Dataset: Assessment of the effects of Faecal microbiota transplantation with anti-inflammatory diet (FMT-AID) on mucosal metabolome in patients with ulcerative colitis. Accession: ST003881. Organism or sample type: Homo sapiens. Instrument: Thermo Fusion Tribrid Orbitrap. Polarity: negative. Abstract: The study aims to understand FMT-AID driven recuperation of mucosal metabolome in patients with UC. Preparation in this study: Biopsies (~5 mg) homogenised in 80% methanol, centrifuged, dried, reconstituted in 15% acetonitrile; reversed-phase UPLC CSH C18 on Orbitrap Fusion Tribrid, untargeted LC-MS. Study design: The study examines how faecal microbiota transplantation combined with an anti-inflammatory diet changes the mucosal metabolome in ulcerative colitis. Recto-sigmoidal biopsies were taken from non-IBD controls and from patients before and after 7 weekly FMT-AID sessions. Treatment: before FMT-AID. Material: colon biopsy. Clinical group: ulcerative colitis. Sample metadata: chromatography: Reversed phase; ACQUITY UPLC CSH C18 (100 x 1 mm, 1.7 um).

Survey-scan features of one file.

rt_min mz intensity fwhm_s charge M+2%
11.82 328.9040 6.3e4 52 - -
11.82 471.2428 6.0e4 54 1 -
11.82 319.2280 4.8e4 14 - -
11.82 441.1272 3.1e4 29 - -
11.82 427.1114 2.7e4 24 - -
11.82 330.8995 2.5e4 52 - -
11.82 852.5779 2.2e4 25 1 -
11.82 324.8829 1.9e4 33 - -
11.82 217.9523 1.4e4 34 - -
11.82 150.9343 1.4e4 25 - -
11.82 313.1483 1.3e4 26 - -
11.82 509.1143 1.3e4 15 - -
11.82 310.1781 1.2e4 15 - -
11.85 192.9288 1.9e5 55 - -
11.85 522.2845 1.6e5 38 1 -
11.85 310.9314 1.5e5 57 - -
11.85 510.2538 9.2e4 52 1 -
11.85 304.9143 8.4e4 33 - -
11.85 512.2696 4.7e4 48 - -
11.85 102.9334 4.7e4 45 - -
11.85 260.9024 4.5e4 38 - -
11.85 322.8872 4.4e4 34 - -
11.85 178.9488 4.2e4 59 - -
11.85 599.3214 3.1e4 47 - -
11.85 433.2364 2.8e4 41 - -
11.85 390.8747 2.4e4 29 - -
11.85 440.8896 2.4e4 38 - -
11.85 355.1955 2.0e4 71 - -
11.85 164.0715 1.6e4 73 - -
11.85 132.9818 1.5e4 12 - -
11.85 459.0997 1.4e4 13 - -
11.85 383.1434 1.2e4 17 - -
11.88 260.9165 6.5e4 62 - -
11.88 528.2645 4.3e4 36 - -
11.88 534.3573 3.9e4 15 1 -
11.88 571.2896 3.4e4 38 - -
11.88 409.2366 2.7e4 31 - -
11.88 159.9468 2.5e4 41 - -
11.88 328.8900 2.3e4 40 - -
11.88 411.0945 2.0e4 41 - -
11.88 544.2680 1.9e4 41 - -
11.88 174.9601 1.6e4 14 - -
11.88 550.3158 1.6e4 29 - -
11.88 382.1456 1.4e4 15 - -
11.91 464.3152 1.3e5 22 - -
11.91 160.9765 8.8e4 50 - -
11.91 135.0310 3.5e4 27 - -
11.91 396.8915 3.3e4 53 - -
11.91 372.9020 3.2e4 38 - -
11.91 369.1278 2.9e4 36 - -
11.91 355.1121 2.8e4 27 - -
11.91 496.2687 2.4e4 29 - -
11.91 136.8942 2.3e4 62 - -
11.91 136.8626 2.2e4 17 - -
11.91 209.9190 2.1e4 40 - -
11.91 396.1466 1.9e4 21 - -
11.91 382.1311 1.8e4 19 - -
11.91 520.3779 1.7e4 15 - -
11.91 298.9847 1.5e4 26 - -
11.91 250.8877 1.5e4 59 - -
11.91 306.0769 1.3e4 33 - -
11.93 191.9462 1.3e5 50 - -
11.93 198.9316 5.0e4 66 - -
11.93 737.5385 3.4e4 31 1 -
11.93 243.0333 2.9e4 36 - -
11.93 510.2835 2.6e4 22 - -
11.93 325.1484 2.0e4 55 - -
11.93 547.2861 1.6e4 21 - -
11.93 312.9731 1.5e4 15 - -
11.93 294.8855 1.5e4 26 - -
11.93 270.8622 1.4e4 30 - -
11.96 367.1589 3.5e4 41 - -
11.96 136.8720 2.7e4 12 - -
11.96 262.9119 2.6e4 59 - -
11.96 182.8998 2.2e4 80 - -
11.96 134.8751 2.0e4 7 - -
11.96 234.9118 1.8e4 86 - -
11.96 180.8620 1.7e4 9 - -
11.96 327.9215 1.5e4 45 - -
11.99 170.8332 1.8e5 12 - -
11.99 168.8362 1.1e5 10 - -
11.99 172.8302 8.1e4 10 - -
11.99 259.0284 7.1e4 57 - -
11.99 246.8865 4.3e4 73 - -
11.99 100.9352 4.1e4 24 - -
11.99 124.8944 3.3e4 86 - -
11.99 174.8292 3.0e4 10 - -
11.99 172.8319 2.2e4 10 - -
11.99 284.8780 1.8e4 24 - -
11.99 136.9321 1.6e4 88 - -
11.99 138.8898 1.4e4 54 - -
12.02 506.1973 1.2e5 16 1 -
12.02 208.9215 4.7e4 31 - -
12.02 207.0121 4.1e4 55 - -
12.02 257.0492 2.3e4 33 - -
12.02 344.1573 1.9e4 28 - -
12.02 130.9366 1.7e4 56 - -
12.02 268.8685 1.7e4 62 - -
12.02 97.9312 1.5e4 38 - -
12.02 243.8996 1.4e4 7 - -
12.02 134.8968 1.3e4 49 - -
12.02 221.9867 1.3e4 26 - -
12.05 135.8946 7.3e4 59 - -
12.05 191.9188 6.5e4 23 - -
12.05 179.0712 5.8e4 21 - -
12.05 187.0069 3.8e4 33 - -
12.05 118.9325 3.5e4 84 - -
12.05 131.9154 3.0e4 64 - -
12.05 161.9135 2.8e4 42 - -
12.05 169.0141 1.7e4 38 - -
12.05 237.9244 1.6e4 17 - -
12.05 230.8697 1.4e4 17 - -
12.05 216.9220 1.4e4 23 - -
12.05 189.8612 1.4e4 19 - -
12.05 126.8908 1.3e4 50 - -
12.05 244.9856 1.2e4 26 - -
12.08 136.8915 2.0e5 74 - -
12.08 215.9218 1.4e5 28 - -
12.08 185.9111 4.9e4 26 - -
12.08 446.9065 3.0e4 54 - -
12.08 132.9000 2.7e4 68 - -
12.08 137.8916 2.3e4 62 - -
12.08 318.8755 1.7e4 56 - -
12.08 362.9412 1.7e4 54 - -
12.08 229.8926 1.6e4 16 - -
12.08 293.7834 1.6e4 14 - -
12.11 378.9189 6.6e4 55 - -
12.11 200.8588 4.2e4 26 - -
12.11 199.8511 3.2e4 24 - -
12.11 368.8901 2.6e4 57 - -
12.11 315.9749 2.5e4 23 - -
12.11 100.9354 1.8e4 17 - -
12.11 174.9263 1.7e4 54 - -
12.11 343.8652 1.6e4 19 - -
12.11 291.7861 1.5e4 10 - -
12.11 257.9191 1.4e4 54 - -
12.11 217.9011 1.4e4 26 - -
12.14 115.9230 4.2e4 18 - -
12.14 259.9339 3.6e4 50 - -
12.14 192.9934 3.5e4 26 - -
12.14 145.9415 1.9e4 60 - -
12.14 83.9307 1.8e4 57 - -
12.14 351.2183 1.7e4 12 - -
12.14 270.9710 1.6e4 25 - -
12.14 265.9509 1.6e4 40 - -
12.14 172.9579 1.2e4 26 - -
12.17 129.9756 2.3e5 61 - -
12.17 197.9632 2.7e4 28 - -
12.17 242.9760 2.2e4 26 - -
12.17 98.9490 2.0e4 24 - -
12.17 175.9685 1.8e4 66 - -
12.17 514.8940 1.6e4 28 - -
12.17 171.8317 1.5e4 7 - -
12.17 155.8739 1.3e4 25 - -
12.17 115.9245 1.3e4 12 - -
12.19 420.2510 1.6e5 31 1 -
12.19 437.2412 4.4e4 19 - -
12.19 177.9030 2.6e4 37 - -
12.19 410.2221 2.6e4 21 - -
12.19 188.9027 2.5e4 49 - -
12.19 374.2453 2.5e4 35 - -
12.22 140.9859 1.2e5 62 - -
12.22 145.9234 6.5e4 60 - -
12.22 142.9288 3.4e4 50 - -
12.22 100.9260 2.9e4 52 - -
12.22 243.8899 2.8e4 54 - -
12.22 294.9537 2.7e4 78 - -
12.22 452.9233 1.7e4 42 - -
12.22 126.8899 1.4e4 24 - -
12.22 174.9514 1.3e4 45 - -
12.25 119.9468 1.6e5 78 - -
12.25 232.9147 5.8e4 85 - -
12.25 121.9044 5.2e4 92 - -
12.25 121.9438 5.1e4 71 - -
12.25 148.9495 4.4e4 99 - -
12.25 194.9057 4.1e4 45 - -
12.25 201.9060 3.7e4 57 - -
12.25 216.8538 3.2e4 64 - -
12.25 329.8493 3.2e4 49 - -
12.25 213.8798 2.9e4 37 - -
12.25 181.9173 2.8e4 56 - -
12.25 228.9602 2.2e4 44 - -
12.25 331.8464 2.0e4 45 - -
12.25 152.0021 2.0e4 31 - -
12.25 170.9441 1.8e4 90 - -
12.25 332.9222 1.7e4 51 - -
12.25 333.9385 1.6e4 31 - -
12.25 215.0327 1.4e4 31 - -
12.25 118.8995 1.4e4 45 - -
12.25 436.8775 1.3e4 25 - -
12.25 193.0353 1.2e4 38 - -
12.28 166.9241 9.1e4 90 - -
12.28 233.8610 8.7e4 59 - -
12.28 235.8581 5.8e4 56 - -
12.28 238.9317 5.5e4 101 - -
12.28 322.1147 1.9e4 112 - -
12.28 264.9346 1.8e4 73 - -
12.31 136.8630 1.4e5 21 - -
12.31 225.0616 1.1e5 40 - -
12.31 300.9024 4.3e4 62 - -
